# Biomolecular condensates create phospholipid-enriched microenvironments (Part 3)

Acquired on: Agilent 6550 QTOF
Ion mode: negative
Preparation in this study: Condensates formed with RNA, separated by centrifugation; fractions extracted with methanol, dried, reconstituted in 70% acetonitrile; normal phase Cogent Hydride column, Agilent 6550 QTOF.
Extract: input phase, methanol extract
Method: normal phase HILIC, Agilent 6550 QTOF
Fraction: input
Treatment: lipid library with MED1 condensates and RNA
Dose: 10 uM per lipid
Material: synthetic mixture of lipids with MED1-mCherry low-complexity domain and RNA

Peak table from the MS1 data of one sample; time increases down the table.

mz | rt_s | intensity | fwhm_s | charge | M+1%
293.177 | 586 | 1.4e4 | 11 | - | -
294.944 | 586 | 1.3e4 | 8 | - | -
288.953 | 586 | 1.6e4 | 9 | - | -
378.995 | 588 | 1.6e4 | 6 | - | -
144.547 | 588 | 2.8e4 | 16 | - | -
638.107 | 590 | 2.2e4 | 12 | - | -
272.089 | 591 | 2.2e4 | 18 | - | -
202.120 | 592 | 2.3e4 | 12 | - | -
649.112 | 596 | 2.6e4 | 17 | - | -
237.049 | 597 | 1.9e4 | 8 | - | -
580.101 | 598 | 1.8e4 | 7 | - | -
234.994 | 599 | 1.9e4 | 16 | - | -
72.993 | 599 | 1.6e4 | 10 | - | -
226.995 | 599 | 1.3e4 | 8 | - | -
346.012 | 599 | 1.3e4 | 6 | - | -
264.988 | 599 | 1.2e4 | 6 | - | -
432.026 | 600 | 2.2e4 | 9 | - | -
244.989 | 600 | 1.6e4 | 11 | - | -
358.020 | 600 | 1.4e4 | 7 | - | -
39.004 | 600 | 1.3e4 | 8 | - | -
326.997 | 601 | 1.9e4 | 13 | - | -
303.001 | 601 | 1.6e4 | 13 | - | -
171.500 | 601 | 1.6e4 | 6 | - | -
375.007 | 601 | 1.6e4 | 7 | - | -
270.991 | 601 | 1.5e4 | 5 | - | -
397.008 | 601 | 1.4e4 | 8 | - | -
407.012 | 602 | 2.5e4 | 11 | - | -
252.015 | 602 | 2.2e4 | 14 | - | -
191.015 | 602 | 2.1e4 | 13 | - | -
223.134 | 602 | 2.1e4 | 19 | - | -
267.013 | 602 | 1.7e4 | 12 | - | -
278.997 | 602 | 1.6e4 | 10 | - | -
615.163 | 602 | 1.5e4 | 4 | - | -
508.049 | 602 | 1.4e4 | 9 | - | -
472.043 | 602 | 1.4e4 | 8 | - | -
199.170 | 602 | 1.3e4 | 9 | - | -
100.004 | 602 | 1.3e4 | 7 | - | -
189.088 | 602 | 1.3e4 | 6 | - | -
348.008 | 602 | 1.2e4 | 7 | - | -
418.074 | 602 | 1.2e4 | 9 | - | -
